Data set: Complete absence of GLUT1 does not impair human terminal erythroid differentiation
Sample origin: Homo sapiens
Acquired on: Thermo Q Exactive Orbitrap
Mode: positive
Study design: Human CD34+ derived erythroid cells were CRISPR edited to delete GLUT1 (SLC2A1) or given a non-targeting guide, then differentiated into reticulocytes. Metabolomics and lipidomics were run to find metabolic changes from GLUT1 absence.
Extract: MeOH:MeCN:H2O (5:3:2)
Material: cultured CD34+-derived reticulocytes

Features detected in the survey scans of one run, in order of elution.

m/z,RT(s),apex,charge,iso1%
678.4692,123,3.6e4,-,-
759.5722,123,3.5e4,-,-
774.6343,123,2.9e4,-,-
312.3254,123,2.3e4,-,-
255.2315,123,2.1e4,-,-
328.3205,123,1.8e4,-,-
241.1796,123,1.2e4,-,-
371.3263,123,1.9e5,1,23
298.3100,123,1.4e5,1,21
269.1280,123,9.4e4,-,-
237.1118,123,8.4e4,-,-
417.3082,123,5.6e4,-,-
90.9772,123,5.4e4,-,-
393.3081,123,4.5e4,-,-
395.3265,123,4.4e4,-,-
277.2006,123,2.5e4,-,-
169.1222,123,1.3e4,-,-
837.6817,123,1.3e4,-,-
428.3738,124,2.2e5,1,32
286.3100,124,2.1e5,1,22
73.0656,124,6.8e4,-,-
823.6571,124,4.9e4,1,69
276.2319,124,3.2e4,-,-
299.1387,124,1.4e4,-,-
432.2375,124,3.0e5,1,22
460.2687,124,1.1e5,-,-
453.1668,124,1.1e5,-,-
413.0723,124,1.0e5,1,28
373.0799,124,8.2e4,-,-
315.1560,124,3.9e4,-,-
235.1327,124,3.3e4,-,-
289.6732,124,3.1e4,-,-
255.1950,124,1.8e4,-,-
524.3704,125,3.0e5,1,29
295.1900,125,2.8e5,1,18
402.3936,125,9.4e4,-,-
452.3728,125,6.8e4,-,-
199.1691,125,5.2e4,-,-
436.1484,125,2.8e4,-,-
117.0661,125,2.2e4,-,-
319.3104,125,2.2e4,-,-
775.6385,125,1.4e4,-,-
227.2003,125,1.3e4,-,-
331.3103,125,5.8e4,1,22
382.2947,125,5.6e4,-,-
404.2766,125,4.2e4,-,-
172.1694,125,3.7e4,-,-
416.3738,125,3.1e4,-,-
482.3593,125,2.6e4,-,-
251.1639,125,1.0e5,-,-
540.4364,125,8.5e4,-,-
270.7217,125,6.2e4,-,-
400.3779,125,5.6e4,-,-
342.3363,125,5.1e4,-,-
327.3366,125,5.0e4,-,-
373.2944,125,2.2e4,-,-
330.2634,125,2.0e4,-,-
179.1065,126,2.1e5,-,-
409.3420,126,2.1e5,1,33
256.2268,126,9.8e4,-,-
413.2868,126,9.6e4,-,-
440.4092,126,8.3e4,-,-
279.1928,126,4.8e4,-,-
478.3886,126,3.9e4,-,-
183.1742,126,2.0e4,-,-
239.2003,126,2.0e4,-,-
498.3997,126,1.3e4,-,-
546.3524,127,1.9e5,1,31
149.0597,127,1.9e5,-,-
784.5824,127,1.8e5,-,-
794.6040,127,1.1e5,1,52
335.2188,127,1.0e5,1,19
278.2088,127,1.0e5,-,-
205.1223,127,9.9e4,-,-
329.1491,127,7.1e4,-,-
504.3419,127,5.2e4,-,-
374.1408,127,5.0e4,-,-
383.2582,127,4.2e4,-,-
296.2218,127,4.2e4,-,-
858.5818,127,4.0e4,1,40
381.2428,127,3.8e4,-,-
792.5851,127,3.5e4,-,-
374.3624,127,3.4e4,-,-
700.4514,127,2.9e4,-,-
341.2505,127,2.9e4,-,-
359.2188,127,2.8e4,-,-
381.3289,127,2.7e4,-,-
327.2709,127,2.7e4,-,-
838.5563,127,2.4e4,-,-
838.6304,127,1.7e4,-,-
137.1324,127,1.5e4,-,-
454.3733,127,1.4e4,-,-
787.5070,127,1.2e4,-,-
781.5915,127,1.1e4,-,-
601.3469,127,2.3e5,1,33
317.1719,127,1.6e5,-,-
768.5865,127,1.6e5,1,45
756.5506,127,1.4e5,1,48
806.5659,127,1.3e5,1,58
816.5867,127,1.1e5,1,59
318.2400,127,1.0e5,-,-
818.6017,127,9.7e4,1,55
780.5498,127,7.3e4,1,54
278.2475,127,6.5e4,-,-
239.1275,127,6.3e4,-,-
212.2007,127,5.9e4,-,-
790.5697,127,4.9e4,-,-
833.6466,127,4.8e4,-,-
314.3413,127,4.5e4,-,-
300.2894,127,4.5e4,-,-
798.5396,127,4.3e4,-,-
766.5710,127,3.8e4,-,-
794.5651,127,3.8e4,-,-
132.0768,127,3.8e4,-,-
796.5799,127,3.7e4,-,-
321.2398,127,3.6e4,-,-
415.1672,127,3.0e4,-,-
844.6175,127,2.8e4,-,-
261.0878,127,2.8e4,-,-
753.5877,127,2.8e4,-,-
339.1329,127,2.7e4,-,-
856.5807,127,2.5e4,-,-
788.5163,127,2.5e4,1,56
807.6320,127,2.4e4,-,-
762.5038,127,2.4e4,-,-
840.5242,127,2.3e4,-,-
361.2341,127,2.2e4,-,-
333.2033,127,1.8e4,-,-
371.2765,127,1.4e4,-,-
251.2003,127,1.2e4,-,-
167.0926,127,1.1e4,-,-
322.0772,127,2.8e5,-,-
277.1794,127,1.6e5,-,-
417.1676,127,8.5e4,-,-
221.1170,127,7.7e4,-,-
450.3546,127,7.0e4,-,-
323.0764,127,6.3e4,-,-
376.1410,127,4.7e4,-,-
324.0736,127,3.3e4,-,-
300.0603,127,3.0e4,-,-
623.3287,127,2.9e4,-,-
207.0174,127,2.3e4,-,-
165.9909,127,2.3e4,-,-
241.1407,127,1.8e4,-,-
86.0607,127,1.4e4,-,-
224.0630,128,3.1e5,-,-
111.0206,128,3.0e5,-,-
337.0744,128,2.2e5,-,-
299.0614,128,1.5e5,-,-
112.0183,128,1.1e5,-,-
282.0494,128,1.1e5,-,-
315.0925,128,8.1e4,-,-
248.0586,128,8.0e4,-,-
283.0474,128,7.9e4,-,-
207.0320,128,7.1e4,-,-
332.1190,128,6.9e4,-,-
337.2344,128,6.6e4,-,-
284.2944,128,6.5e4,1,18
307.1876,128,6.3e4,-,-
99.5127,128,5.7e4,-,-
337.1038,128,5.3e4,-,-
170.0963,128,5.1e4,-,-
302.2322,128,4.9e4,-,-
285.2056,128,4.7e4,-,-
332.2789,128,4.6e4,-,-
90.5075,128,3.7e4,-,-
109.5219,128,2.9e4,-,-
209.1535,128,1.9e4,-,-
408.3314,128,1.7e4,-,-
549.4148,128,1.5e4,-,-
452.3578,128,1.5e4,-,-
113.0170,128,1.4e4,-,-
381.2603,128,2.0e5,1,18
360.3619,128,1.9e5,1,24
430.3897,128,1.8e5,1,31
464.3577,128,1.8e5,1,25
191.1792,128,1.6e5,-,-
425.2867,128,1.3e5,1,26
151.0964,128,1.2e5,-,-
135.1168,128,7.8e4,-,-
404.3365,128,6.3e4,-,-
195.1225,128,6.0e4,-,-
448.3628,128,5.0e4,-,-
469.3134,128,4.9e4,-,-
341.2680,128,4.5e4,-,-
252.1197,128,3.7e4,-,-
213.1847,128,3.4e4,-,-
454.3885,128,2.1e4,-,-
364.3050,128,1.4e4,-,-
339.2502,129,8.7e4,1,18
197.1899,129,1.6e4,-,-
397.2355,129,1.3e4,-,-
181.0143,129,1.2e4,-,-
195.1015,129,2.2e5,-,-
487.0912,129,2.1e5,1,36
447.0988,129,1.6e5,1,39
465.1095,129,1.3e5,-,-
445.3395,129,1.3e5,-,-
429.0884,129,1.2e5,1,31
167.0702,129,1.1e5,-,-
510.1673,129,7.9e4,1,32
424.3619,129,3.4e4,-,-
381.1176,129,3.2e4,-,-
225.0427,129,2.5e4,-,-
237.1847,129,2.3e4,-,-
342.3726,129,1.9e4,-,-
279.1588,129,1.1e4,-,-
383.1143,129,1.0e4,-,-
213.1463,129,8.2e3,-,-
182.0091,130,2.5e5,-,-
482.1360,130,7.1e4,-,-
355.0696,130,4.8e4,-,-
357.2783,130,4.6e4,-,-
391.1462,130,3.8e4,-,-
503.0651,130,2.6e4,-,-
233.1538,130,1.6e4,-,-
322.2582,130,1.6e4,-,-
369.3836,130,1.4e4,-,-
305.2449,130,1.4e4,-,-
291.1929,130,1.0e4,-,-
349.2944,130,8.7e3,-,-
281.1743,130,4.6e4,-,-
327.2138,130,4.5e4,-,-
281.1647,130,3.5e4,-,-
527.4022,130,2.4e4,-,-
533.4309,130,1.9e4,-,-
305.2319,130,1.6e4,-,-
468.3891,130,1.1e4,-,-
837.6042,130,1.0e4,-,-
179.1429,130,1.0e4,-,-
100.0511,130,9.5e3,-,-
554.1756,130,9.4e3,-,-
112.0954,130,9.2e3,-,-
174.1277,130,9.1e3,-,-
790.5649,130,9.0e3,-,-
123.0748,130,8.8e3,-,-
502.2924,131,1.8e5,1,29
139.9878,131,1.4e5,-,-
524.2745,131,5.9e4,1,28
400.3781,131,4.4e4,-,-
255.2316,131,3.0e4,-,-
227.2003,131,2.7e4,-,-
369.3513,131,2.4e4,-,-
249.1830,131,2.1e4,-,-
116.1436,131,2.0e4,-,-
186.1852,131,1.5e4,-,-
115.9644,131,1.4e4,-,-
537.3915,131,1.4e4,-,-
314.2686,131,9.2e3,-,-
319.2242,131,3.0e4,-,-
279.2315,131,2.9e4,-,-
113.0965,131,2.2e4,-,-
419.2880,131,1.7e4,-,-
342.3001,131,1.1e4,-,-
73.0657,132,8.4e4,-,-
280.2634,132,6.9e4,-,-
492.4045,132,4.9e4,1,30
320.2559,132,4.5e4,-,-
558.4210,132,3.5e4,-,-
95.0861,132,1.5e4,-,-
623.3550,133,1.9e5,-,-
618.3997,133,1.6e5,-,-
470.3685,133,8.2e4,-,-
293.2085,133,4.6e4,-,-
514.3949,133,3.8e4,-,-
547.4831,133,3.6e4,1,35
271.2265,133,3.1e4,-,-
253.2160,133,2.8e4,-,-
264.2681,133,2.2e4,-,-
315.1905,133,1.7e4,-,-
147.0805,133,1.7e4,-,-
382.3158,133,1.7e5,-,-
426.3421,133,1.4e5,-,-
289.1535,133,1.3e5,-,-
221.1536,133,1.2e5,-,-
165.0911,133,1.1e5,-,-
98.9847,133,7.3e4,-,-
266.2112,133,7.2e4,-,-
184.9854,133,2.5e4,-,-
203.1430,133,1.6e4,-,-
202.1799,133,1.4e4,-,-
179.1289,133,1.3e4,-,-
452.2767,133,1.1e4,-,-
276.1187,133,8.9e3,-,-
219.2105,133,2.2e5,1,17
312.3257,133,1.6e5,1,21
365.2659,133,1.5e5,1,19
321.2632,133,1.3e5,-,-
338.2896,133,1.2e5,-,-
360.3103,133,1.2e5,-,-
343.2451,133,1.2e5,-,-
151.0964,133,1.2e5,-,-
387.2711,133,1.0e5,-,-
417.3445,133,1.0e5,-,-
388.3415,133,8.4e4,-,-
211.1092,133,7.9e4,-,-
536.4150,133,7.0e4,-,-
299.2189,133,6.8e4,-,-
277.2370,133,6.6e4,-,-
235.1691,133,6.6e4,-,-
163.1480,133,6.4e4,-,-
198.1851,133,6.0e4,-,-
195.1226,133,5.4e4,-,-
369.2992,133,4.0e4,-,-
312.3620,133,3.7e4,-,-
359.3414,133,3.1e4,-,-
325.2730,133,2.4e4,-,-
506.4203,133,1.5e4,-,-
362.2449,133,1.1e4,-,-
100.5104,133,1.1e4,-,-
409.2918,134,3.1e5,1,24
492.3887,134,2.6e5,1,27
453.3179,134,2.2e5,1,29
497.3442,134,8.2e4,1,32
476.3939,134,7.4e4,1,24
335.2188,134,5.7e4,-,-
296.2581,134,4.6e4,-,-
293.1742,134,4.1e4,-,-
318.2399,134,3.1e4,-,-
121.1014,134,2.7e4,-,-
528.3075,134,2.5e4,-,-
380.2554,134,2.9e5,-,-
406.1377,134,2.4e5,1,28
427.0671,134,2.2e5,1,31
322.0771,134,2.0e5,1,16
150.0444,134,1.4e5,-,-
248.0586,134,1.4e5,-,-
207.0324,134,1.3e5,-,-
163.0752,134,1.2e5,-,-
365.1355,134,1.1e5,-,-
432.3678,134,1.0e5,1,26
282.0503,134,1.0e5,-,-
469.0518,134,9.1e4,-,-
529.4720,134,8.9e4,1,36
299.0614,134,8.9e4,-,-
191.0707,134,7.6e4,-,-
283.0474,134,7.0e4,-,-
174.0400,134,6.7e4,-,-
168.0549,134,5.2e4,-,-
471.0486,134,4.8e4,-,-
295.2263,134,4.6e4,-,-
330.2634,134,4.5e4,-,-
425.2657,134,4.2e4,-,-
786.5032,134,3.5e4,1,41
343.1535,134,3.4e4,-,-
317.2082,134,2.6e4,-,-
225.0427,134,2.0e4,-,-
370.3676,134,1.7e4,-,-
241.2160,134,1.6e4,-,-
277.2158,134,1.5e4,-,-
483.3761,134,1.5e4,-,-
392.2872,134,1.3e4,-,-
851.5555,134,1.2e4,-,-
434.1690,135,1.6e5,1,33
313.1429,135,7.4e4,-,-
335.1249,135,6.2e4,-,-
530.2870,135,6.1e4,1,32
367.3354,135,2.2e4,-,-
193.1585,135,2.0e4,-,-
808.4849,135,1.3e4,-,-
174.1277,135,1.1e4,-,-
115.0868,135,1.2e4,-,-
179.0926,136,2.8e5,1,10
111.0920,136,1.9e5,-,-
126.1027,136,1.8e5,1,8
122.0715,136,1.6e5,-,-
112.0872,136,1.6e5,-,-
87.0923,136,1.5e5,-,-
98.0718,136,1.2e5,-,-
399.2501,136,1.2e5,-,-
110.0716,136,1.1e5,-,-
97.0765,136,9.1e4,-,-
136.0868,136,9.0e4,-,-
128.1183,136,7.7e4,-,-
95.0609,136,7.5e4,-,-
137.0821,136,6.5e4,-,-
124.0507,136,6.4e4,-,-
153.1133,136,6.2e4,-,-
70.0660,136,5.4e4,-,-
138.0661,136,5.3e4,-,-
99.0921,136,5.1e4,-,-
109.0764,136,5.0e4,-,-
113.1076,136,4.8e4,-,-
155.1290,136,4.5e4,-,-
138.1025,136,4.1e4,-,-
161.0821,136,4.0e4,-,-
135.0790,136,3.9e4,-,-
152.0817,136,3.7e4,-,-
121.0636,136,3.5e4,-,-
141.0851,136,3.5e4,-,-
150.1025,136,3.0e4,-,-
140.1181,136,3.0e4,-,-
160.0742,136,2.7e4,-,-
152.1181,136,2.6e4,-,-
125.1074,136,2.6e4,-,-
175.0979,136,2.5e4,-,-
134.0712,136,2.4e4,-,-
84.0563,136,2.3e4,-,-
154.0974,136,2.2e4,-,-
101.1078,136,2.1e4,-,-
